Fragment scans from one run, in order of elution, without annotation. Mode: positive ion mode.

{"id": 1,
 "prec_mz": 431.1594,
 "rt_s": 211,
 "ms2": [[175.0470,25],[186.0386,14],[187.0460,26],[188.0475,6],[214.0682,22],[216.0840,5],[238.0665,6],[239.0759,18],[240.0826,17],[256.0791,12],[257.0871,15],[258.0933,62],[259.0966,5],[302.1199,100],[303.1245,17],[304.1180,5]]}

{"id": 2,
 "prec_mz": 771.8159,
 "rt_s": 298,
 "ms2": [[218.1136,9],[275.1320,5],[314.1449,10],[332.1571,11],[528.1991,35],[529.2003,8],[606.2435,9],[634.7645,4],[639.2328,4],[656.2581,9],[657.2586,7],[749.8111,7],[750.3055,5],[762.8145,16],[763.3167,17],[763.8123,8],[771.8198,100]]}

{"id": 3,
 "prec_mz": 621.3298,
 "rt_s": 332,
 "ms2": [[196.0597,12],[322.1619,100],[323.1658,17],[540.0033,6]]}

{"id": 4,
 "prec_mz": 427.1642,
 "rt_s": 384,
 "ms2": [[175.0474,6],[226.0695,4],[238.0670,8],[252.0834,12],[253.0899,6],[268.1155,100],[269.1188,21],[270.1156,6]]}

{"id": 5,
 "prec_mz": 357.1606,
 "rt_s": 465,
 "ms2": [[145.1033,20],[164.0416,8],[177.0490,18],[179.0648,12],[190.0569,9],[191.0649,13],[192.0715,9],[203.0645,14],[205.0797,11],[212.0613,14],[236.0614,24],[249.0692,100],[250.0728,21],[285.1414,47],[287.0838,21],[288.0912,10],[311.1569,31],[357.1620,71]]}

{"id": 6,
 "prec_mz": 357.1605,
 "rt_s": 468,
 "ms2": [[145.1027,22],[177.0493,21],[190.0574,10],[191.0645,16],[203.0637,13],[205.0790,15],[212.0632,13],[215.0639,10],[236.0616,19],[249.0699,100],[250.0737,18],[285.1413,48],[286.1463,18],[287.0838,31],[288.0909,14],[311.1571,29],[312.1612,12],[357.1619,60]]}

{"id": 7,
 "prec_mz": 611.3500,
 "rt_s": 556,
 "ms2": [[261.1083,4],[299.1619,100],[300.1652,16],[301.1682,3],[317.1719,53],[318.1766,11],[339.1532,3]]}

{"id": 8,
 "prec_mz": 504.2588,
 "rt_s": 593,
 "ms2": [[486.2512,15],[487.2520,11],[488.2989,4],[504.2624,100]]}

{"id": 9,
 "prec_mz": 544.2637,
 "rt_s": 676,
 "ms2": [[200.9499,4],[226.9533,4],[544.2659,100]]}

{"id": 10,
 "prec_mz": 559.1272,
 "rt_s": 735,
 "ms2": [[207.0325,7],[208.0343,3],[223.0636,12],[224.0637,5],[225.0628,6],[226.0432,3],[266.9986,14],[267.9995,7],[268.9970,6],[281.0524,6],[282.0537,5],[283.0475,4],[285.0088,3],[355.0686,9],[356.0707,8],[357.0671,10],[554.8694,3],[559.1299,100]]}

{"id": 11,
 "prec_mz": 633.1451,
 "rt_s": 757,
 "ms2": [[207.0335,6],[208.0340,4],[223.0642,8],[224.0665,4],[226.9515,2],[266.9994,9],[267.9990,4],[268.9965,5],[281.0509,8],[282.0515,6],[341.0170,5],[342.0167,3],[343.0160,3],[355.0687,13],[356.0702,7],[357.0681,9],[358.0680,2],[633.1489,100]]}

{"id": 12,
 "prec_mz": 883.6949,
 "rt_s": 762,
 "ms2": [[200.9519,7],[226.9546,4],[881.7048,32],[883.7004,100]]}

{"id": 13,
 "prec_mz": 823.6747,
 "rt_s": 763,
 "ms2": [[200.9536,4],[352.9138,4],[772.6719,4],[823.6794,100]]}

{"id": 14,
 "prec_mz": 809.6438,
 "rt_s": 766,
 "ms2": [[193.0552,83],[200.9538,100],[445.3339,79],[697.6122,77]]}

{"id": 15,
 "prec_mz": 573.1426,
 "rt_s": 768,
 "ms2": [[147.0678,4],[207.0336,9],[223.0654,5],[225.0612,5],[237.0800,26],[238.0808,6],[239.0776,6],[266.9981,8],[267.9981,9],[268.9970,5],[281.0522,19],[282.0517,8],[283.0479,9],[301.2130,4],[355.0713,5],[356.0718,8],[357.0680,6],[573.1459,100]]}

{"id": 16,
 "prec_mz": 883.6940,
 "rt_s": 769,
 "ms2": [[158.9654,6],[200.9510,6],[881.7053,35],[883.7009,100]]}

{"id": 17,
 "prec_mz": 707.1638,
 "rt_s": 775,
 "ms2": [[147.0670,3],[207.0338,4],[223.0638,6],[266.9987,10],[268.0002,4],[268.9972,3],[281.0510,12],[282.0518,3],[283.0485,4],[341.0167,12],[342.0179,6],[343.0154,5],[355.0691,15],[356.0694,12],[357.0671,8],[430.0889,2],[431.0844,2],[707.1670,100]]}

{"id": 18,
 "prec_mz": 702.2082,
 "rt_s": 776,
 "ms2": [[147.0672,9],[207.0325,18],[223.0643,29],[224.0651,8],[266.9990,43],[268.0002,10],[281.0510,46],[282.0523,16],[299.0607,6],[341.0173,59],[342.0182,15],[343.0152,10],[355.0694,100],[356.0696,36],[357.0678,19],[359.0268,13],[371.1013,7],[429.0880,19]]}

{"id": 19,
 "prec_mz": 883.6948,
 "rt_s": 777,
 "ms2": [[200.9530,4],[767.2885,3],[772.6676,4],[809.6437,3],[881.7040,49],[883.7002,100]]}

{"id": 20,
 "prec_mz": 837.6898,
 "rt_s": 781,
 "ms2": [[200.9527,2],[226.9510,2],[783.6873,14],[784.6895,16],[785.6890,9],[786.6927,3],[787.7047,2],[837.6964,100]]}

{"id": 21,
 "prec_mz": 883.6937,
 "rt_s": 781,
 "ms2": [[200.9550,4],[336.9261,3],[771.6806,4],[783.6918,3],[881.6137,4],[881.7040,53],[883.7001,100]]}

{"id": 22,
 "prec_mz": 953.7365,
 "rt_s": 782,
 "ms2": [[200.9520,3],[226.9547,3],[277.1468,4],[297.2972,4],[298.2989,3],[445.3341,4],[530.4279,3],[951.7356,3],[953.7435,100]]}

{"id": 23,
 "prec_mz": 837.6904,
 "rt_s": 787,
 "ms2": [[179.0015,1],[200.9524,1],[226.9496,2],[263.0958,1],[783.6890,13],[784.6907,14],[785.6904,9],[786.6891,4],[787.6960,1],[837.6966,100]]}

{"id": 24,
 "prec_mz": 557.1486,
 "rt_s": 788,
 "ms2": [[207.0337,11],[208.0337,5],[216.9422,14],[221.0839,5],[223.0641,7],[224.0634,6],[266.9989,7],[267.9996,8],[268.9982,7],[281.0515,11],[282.0507,6],[283.0496,5],[342.0192,6],[343.0143,5],[355.0709,7],[356.0703,9],[357.0675,6],[557.1511,100]]}

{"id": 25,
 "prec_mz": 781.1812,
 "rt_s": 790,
 "ms2": [[207.0336,4],[223.0640,9],[266.9984,6],[267.9996,4],[268.9972,3],[281.0507,15],[282.0529,7],[283.0490,5],[341.0174,11],[342.0186,6],[343.0150,4],[355.0692,25],[356.0700,12],[357.0688,6],[371.0991,4],[429.0878,4],[430.0887,3],[781.1869,100]]}

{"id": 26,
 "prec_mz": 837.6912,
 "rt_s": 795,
 "ms2": [[158.9657,1],[179.0024,1],[226.9523,2],[783.6874,15],[784.6899,14],[785.6901,8],[786.6901,4],[787.6942,1],[837.6959,100]]}

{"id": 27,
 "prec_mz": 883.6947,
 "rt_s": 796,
 "ms2": [[200.9539,5],[226.9514,4],[336.9269,3],[519.3817,3],[772.6752,3],[783.6878,3],[881.7037,60],[881.9321,3],[883.7015,100]]}

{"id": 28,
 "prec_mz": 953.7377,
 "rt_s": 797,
 "ms2": [[158.9660,3],[179.0011,3],[193.0540,2],[200.9530,2],[226.9515,6],[297.2969,3],[311.3121,3],[445.3307,4],[529.4289,3],[698.6156,2],[953.7435,100]]}

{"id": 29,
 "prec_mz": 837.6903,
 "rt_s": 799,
 "ms2": [[179.0022,1],[190.9417,1],[200.9520,1],[226.9531,1],[329.2427,3],[565.1849,1],[783.6893,13],[784.6917,12],[785.6903,7],[786.6927,3],[787.6939,2],[799.6968,1],[837.6965,100]]}

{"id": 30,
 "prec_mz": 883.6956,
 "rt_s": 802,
 "ms2": [[158.9657,3],[200.9541,3],[242.9421,3],[267.1068,3],[336.9263,3],[519.3855,3],[520.3871,3],[880.7090,2],[881.7051,47],[881.9023,3],[883.7006,100]]}

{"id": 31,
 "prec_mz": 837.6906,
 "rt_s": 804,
 "ms2": [[158.9634,1],[179.0049,1],[200.9508,1],[226.9531,1],[783.6877,12],[784.6894,19],[785.6912,9],[786.6891,4],[787.6890,1],[837.6962,100]]}

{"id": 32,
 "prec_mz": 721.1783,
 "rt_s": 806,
 "ms2": [[207.0332,6],[223.0642,6],[237.0795,14],[238.0824,7],[266.9982,11],[267.9995,8],[281.0505,10],[282.0507,5],[310.9275,8],[341.0173,12],[342.0180,9],[343.0154,7],[355.0694,15],[356.0697,12],[357.0670,7],[358.0681,6],[430.0843,4],[721.1829,100]]}

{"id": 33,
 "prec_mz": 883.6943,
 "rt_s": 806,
 "ms2": [[200.9514,4],[226.9502,4],[881.7042,59],[883.7009,100]]}

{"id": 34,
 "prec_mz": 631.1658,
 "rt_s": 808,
 "ms2": [[174.9533,2],[207.0333,8],[208.0333,4],[223.0639,7],[224.0656,3],[266.9994,8],[267.9990,5],[268.9971,4],[281.0503,11],[282.0511,4],[283.0485,6],[341.0165,7],[342.0174,6],[343.0141,4],[355.0686,15],[356.0696,8],[357.0671,7],[631.1691,100]]}

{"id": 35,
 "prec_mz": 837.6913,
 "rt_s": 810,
 "ms2": [[158.9645,1],[179.0013,1],[200.9552,1],[226.9513,1],[783.6895,14],[784.6923,16],[785.6915,11],[786.6901,4],[787.6915,1],[837.6962,100]]}

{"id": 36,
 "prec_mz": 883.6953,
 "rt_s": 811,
 "ms2": [[200.9518,3],[226.9535,3],[519.3845,3],[520.3912,2],[771.6702,3],[783.6915,3],[879.7510,2],[880.7027,2],[881.7028,49],[883.7012,100]]}

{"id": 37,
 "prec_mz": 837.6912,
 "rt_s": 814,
 "ms2": [[174.9567,1],[179.0010,1],[180.0022,1],[200.9525,1],[226.9515,1],[263.0959,1],[783.6870,14],[784.6911,16],[785.6906,10],[786.6906,5],[787.6885,1],[837.6962,100]]}

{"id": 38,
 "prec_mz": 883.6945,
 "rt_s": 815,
 "ms2": [[200.9522,3],[226.9529,3],[267.1080,2],[478.8831,2],[519.3860,2],[520.3933,2],[771.6700,3],[772.6738,3],[783.6921,4],[880.7057,2],[881.7034,55],[883.7004,100]]}

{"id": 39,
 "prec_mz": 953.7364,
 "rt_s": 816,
 "ms2": [[179.0023,2],[226.9517,3],[297.2969,5],[298.3029,2],[311.3139,4],[312.3159,2],[315.3060,4],[445.3346,2],[529.4319,3],[530.4287,2],[697.6127,2],[949.8114,2],[950.8223,2],[951.8247,2],[953.7429,100]]}

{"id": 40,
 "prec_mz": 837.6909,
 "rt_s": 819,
 "ms2": [[179.0019,1],[200.9523,1],[226.9505,1],[783.6872,17],[784.6912,17],[785.6903,11],[786.6898,4],[787.6911,1],[837.6958,100]]}

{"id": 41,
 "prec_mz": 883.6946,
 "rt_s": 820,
 "ms2": [[200.9517,4],[226.9516,3],[519.3862,3],[529.4323,2],[530.4308,2],[537.4006,2],[772.6736,2],[783.6844,3],[881.7042,58],[883.7009,100]]}

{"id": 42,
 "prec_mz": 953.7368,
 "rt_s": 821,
 "ms2": [[179.0022,2],[180.9992,3],[200.9536,4],[226.9511,2],[277.1470,3],[297.2960,2],[298.2984,2],[311.3123,2],[329.3233,2],[371.3146,2],[431.2788,2],[445.3306,2],[529.4290,2],[530.4277,2],[950.8248,2],[951.7443,2],[951.8234,2],[953.7444,100]]}

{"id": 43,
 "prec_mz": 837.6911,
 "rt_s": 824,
 "ms2": [[179.0021,1],[783.6890,15],[784.6909,19],[785.6917,12],[786.6910,4],[787.6907,2],[788.6843,1],[837.6971,100]]}

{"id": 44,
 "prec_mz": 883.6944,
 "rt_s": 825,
 "ms2": [[200.9551,3],[519.3898,3],[529.4229,3],[614.8569,3],[771.6700,2],[772.6671,5],[783.6843,5],[880.7004,4],[881.7037,63],[883.7010,100]]}

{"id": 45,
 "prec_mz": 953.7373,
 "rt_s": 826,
 "ms2": [[193.0527,2],[200.9534,2],[226.9512,3],[267.0362,2],[277.1469,2],[297.2987,5],[311.3099,2],[312.3144,2],[315.3063,3],[445.3322,4],[446.3350,2],[478.8763,3],[529.4261,3],[530.4330,2],[531.4351,3],[697.6140,2],[951.7433,2],[953.7433,100]]}

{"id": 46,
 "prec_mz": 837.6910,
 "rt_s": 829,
 "ms2": [[158.9625,1],[179.0017,1],[200.9529,1],[532.4051,1],[783.6876,14],[784.6904,18],[785.6918,14],[786.6877,7],[787.6957,1],[798.7040,1],[837.6962,100]]}

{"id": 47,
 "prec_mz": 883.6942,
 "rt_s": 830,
 "ms2": [[226.9515,3],[352.9145,3],[519.3857,2],[771.6736,3],[783.6895,2],[881.7047,52],[883.7003,100]]}

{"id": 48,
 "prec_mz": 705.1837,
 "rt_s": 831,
 "ms2": [[207.0322,5],[223.0642,7],[266.9972,15],[267.9989,6],[268.9980,4],[281.0505,20],[282.0511,7],[283.0480,8],[299.0608,4],[341.0173,13],[342.0180,7],[343.0163,5],[355.0700,17],[356.0695,14],[357.0677,10],[358.0642,5],[430.0855,5],[705.1877,100]]}

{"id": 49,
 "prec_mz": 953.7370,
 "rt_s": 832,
 "ms2": [[158.9646,2],[179.0016,4],[200.9534,3],[226.9513,3],[278.1562,2],[297.2958,6],[311.3136,4],[315.3055,2],[529.4288,4],[530.4269,3],[602.4819,2],[882.7059,2],[949.7316,3],[949.8206,2],[953.7437,100]]}

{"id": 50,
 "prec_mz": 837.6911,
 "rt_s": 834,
 "ms2": [[179.0031,1],[200.9525,2],[226.9497,1],[531.4089,1],[783.6884,14],[784.6915,16],[785.6911,14],[786.6902,6],[787.6926,2],[798.7023,1],[837.6961,100]]}

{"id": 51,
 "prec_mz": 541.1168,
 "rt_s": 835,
 "ms2": [[147.0677,5],[148.0684,2],[200.9530,2],[281.0509,16],[282.0513,11],[283.0487,10],[284.0492,3],[299.0610,2],[300.0622,2],[326.9647,4],[327.9658,2],[328.9634,2],[341.0176,2],[342.0184,1],[343.0149,2],[416.0357,2],[417.0336,2],[541.1196,100]]}

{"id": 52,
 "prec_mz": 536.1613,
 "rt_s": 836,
 "ms2": [[147.0676,24],[149.0474,3],[207.0331,6],[221.0847,9],[223.0639,4],[265.0201,4],[281.0513,100],[282.0515,21],[283.0486,10],[299.0613,12],[300.0615,3],[326.9652,21],[327.9651,5],[328.9634,4],[341.0169,10],[342.0174,4],[415.0357,10],[416.0372,4]]}

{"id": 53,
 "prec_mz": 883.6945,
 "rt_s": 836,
 "ms2": [[200.9529,6],[226.9509,4],[284.0991,2],[478.8787,3],[519.3887,2],[520.3906,3],[771.6750,2],[772.6761,2],[783.6893,3],[810.6683,2],[881.7043,53],[883.7010,100]]}

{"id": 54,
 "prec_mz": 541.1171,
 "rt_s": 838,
 "ms2": [[147.0677,5],[148.0679,2],[200.9530,3],[221.0851,2],[281.0504,17],[282.0515,12],[283.0489,10],[284.0504,2],[299.0610,2],[300.0612,1],[326.9654,3],[327.9656,3],[328.9630,3],[342.0176,2],[343.0163,2],[416.0368,3],[417.0332,2],[541.1195,100]]}

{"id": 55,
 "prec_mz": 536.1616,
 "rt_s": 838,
 "ms2": [[147.0674,24],[148.0687,4],[149.0469,4],[207.0337,7],[221.0856,9],[223.0650,4],[281.0512,100],[282.0517,25],[283.0491,12],[299.0618,12],[326.9657,22],[327.9657,6],[328.9626,3],[341.0180,11],[342.0173,3],[344.9762,4],[415.0355,14],[416.0363,6]]}

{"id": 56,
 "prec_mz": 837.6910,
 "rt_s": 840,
 "ms2": [[179.0031,2],[200.9528,1],[221.0835,1],[226.9524,1],[281.0533,1],[355.0686,1],[356.0706,2],[532.4030,1],[783.6887,17],[784.6913,20],[785.6910,12],[786.6931,4],[787.6870,1],[788.6926,1],[837.6973,100]]}

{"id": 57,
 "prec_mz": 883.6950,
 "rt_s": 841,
 "ms2": [[183.0145,2],[193.0557,2],[200.9543,3],[226.9533,2],[395.2402,2],[436.8925,2],[529.4244,2],[599.4993,2],[771.6706,2],[772.6694,2],[783.6862,5],[810.6608,3],[880.7012,2],[881.7033,48],[883.7009,100]]}

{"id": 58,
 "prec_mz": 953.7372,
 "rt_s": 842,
 "ms2": [[179.0030,2],[193.0559,2],[200.9544,3],[226.9506,2],[263.0945,2],[267.0352,2],[297.2982,6],[298.2977,3],[311.3127,4],[329.3231,2],[445.3338,3],[446.3369,2],[519.3159,2],[529.4257,3],[698.6121,2],[949.8223,2],[953.7441,100]]}

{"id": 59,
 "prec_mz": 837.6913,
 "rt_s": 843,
 "ms2": [[179.0021,1],[221.0844,2],[226.9528,1],[266.9986,1],[281.0516,2],[283.0482,1],[341.0172,1],[355.0687,3],[356.0701,2],[357.0669,2],[417.0335,1],[783.6874,19],[784.6903,22],[785.6906,15],[786.6907,6],[787.6929,1],[788.6875,1],[837.6959,100]]}

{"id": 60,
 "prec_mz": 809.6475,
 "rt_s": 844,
 "ms2": [[158.9682,32],[193.0567,63],[200.9532,52],[445.3344,100],[446.3359,82],[697.6158,54],[769.6705,62],[770.6760,90],[771.6762,79],[772.6731,39]]}

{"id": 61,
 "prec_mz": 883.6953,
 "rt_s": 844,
 "ms2": [[200.9548,3],[226.9512,3],[520.3946,2],[521.3734,2],[771.6727,3],[772.6673,2],[783.6816,2],[881.7037,47],[883.7007,100]]}

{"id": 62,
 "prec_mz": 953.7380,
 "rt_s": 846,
 "ms2": [[179.0016,3],[180.0029,2],[200.9520,2],[226.9526,6],[267.0359,2],[277.1455,3],[297.2980,5],[298.2991,3],[311.3122,3],[315.3044,3],[445.3317,4],[529.4275,3],[530.4286,3],[698.6175,2],[883.7050,2],[950.8307,2],[951.8267,3],[953.7434,100]]}

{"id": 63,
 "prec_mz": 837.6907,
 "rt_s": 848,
 "ms2": [[147.0684,1],[179.0020,2],[180.0025,1],[221.0862,2],[222.0858,1],[223.0826,1],[226.9508,1],[281.0485,2],[355.0697,2],[356.0695,2],[357.0680,1],[531.4094,1],[783.6886,18],[784.6899,21],[785.6904,13],[786.6935,5],[787.6937,2],[837.6966,100]]}

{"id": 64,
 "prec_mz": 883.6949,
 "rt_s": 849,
 "ms2": [[200.9527,3],[226.9525,3],[277.1490,2],[435.2908,3],[529.4274,2],[772.6773,3],[773.6762,2],[783.6937,3],[881.7036,50],[883.6992,100]]}

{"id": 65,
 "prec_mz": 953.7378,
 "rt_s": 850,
 "ms2": [[158.9669,2],[179.0025,2],[193.0548,4],[226.9541,3],[263.0963,3],[277.1483,2],[297.2954,6],[298.2989,2],[311.3126,4],[315.3090,3],[431.2826,2],[445.3338,2],[529.4283,3],[530.4333,3],[531.4303,2],[697.6165,2],[951.8686,2],[953.7435,100]]}

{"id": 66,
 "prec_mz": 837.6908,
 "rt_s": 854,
 "ms2": [[179.0021,1],[200.9517,1],[221.0841,1],[226.9506,1],[263.0936,1],[355.0725,1],[783.6874,19],[784.6895,20],[785.6906,15],[786.6920,8],[787.6912,2],[788.6940,1],[837.6965,100]]}

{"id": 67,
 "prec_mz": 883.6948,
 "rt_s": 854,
 "ms2": [[158.9673,2],[200.9549,2],[226.9504,2],[267.1076,2],[278.1517,2],[445.3319,2],[519.3881,2],[520.3866,2],[771.6691,2],[783.6899,3],[811.6682,2],[880.7023,2],[881.7054,42],[883.7019,100]]}

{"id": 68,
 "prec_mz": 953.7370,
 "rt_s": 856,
 "ms2": [[158.9640,2],[179.0012,2],[193.0548,2],[200.9546,2],[226.9525,5],[263.0927,2],[297.2974,8],[298.2986,4],[311.3122,3],[315.3084,2],[381.3907,2],[432.2835,3],[447.3355,2],[529.4249,4],[530.4292,3],[547.4361,2],[697.6185,2],[953.7430,100]]}

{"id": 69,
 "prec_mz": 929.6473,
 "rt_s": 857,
 "ms2": [[200.9532,7],[203.1292,8],[213.2060,4],[214.2085,4],[226.9514,5],[278.1490,3],[279.1442,3],[297.2966,4],[361.2420,4],[362.2423,3],[381.3901,5],[925.7100,5],[926.7143,5],[927.2450,3],[927.7177,5],[929.6526,100]]}

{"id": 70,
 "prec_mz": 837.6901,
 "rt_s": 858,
 "ms2": [[179.0016,2],[200.9549,1],[226.9530,1],[783.6868,21],[784.6901,20],[785.6890,16],[786.6923,7],[787.6923,2],[837.6957,100]]}

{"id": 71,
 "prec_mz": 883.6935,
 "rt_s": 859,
 "ms2": [[183.0136,2],[200.9543,3],[226.9510,4],[445.3324,2],[519.3860,3],[772.6720,2],[773.6725,4],[783.6859,4],[810.6639,2],[881.7031,52],[883.7010,100]]}

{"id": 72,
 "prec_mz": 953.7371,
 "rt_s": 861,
 "ms2": [[179.0025,3],[193.0531,2],[200.9525,3],[226.9515,3],[253.0202,2],[263.0961,2],[277.1462,2],[297.2952,4],[311.3124,2],[312.3169,2],[315.3074,2],[381.3894,3],[445.3337,5],[529.4262,3],[530.4335,4],[697.6144,2],[951.8716,2],[953.7433,100]]}

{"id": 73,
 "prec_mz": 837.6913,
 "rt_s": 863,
 "ms2": [[179.0015,1],[226.9514,1],[783.6871,19],[784.6899,19],[785.6896,13],[786.6927,6],[787.6862,1],[788.6923,1],[837.6955,100]]}

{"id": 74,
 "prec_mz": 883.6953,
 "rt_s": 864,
 "ms2": [[193.0532,2],[200.9529,2],[226.9520,4],[410.8909,2],[478.8822,2],[520.3884,3],[771.6683,5],[772.6724,4],[783.6864,3],[880.7068,2],[881.7043,48],[883.7001,100]]}

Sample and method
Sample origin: Streptomyces
MS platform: Bruker maXis ESI Quadrupole TOF
Medium: YPM agar
Material: agar culture extract
Extract: methanol, solid phase extraction
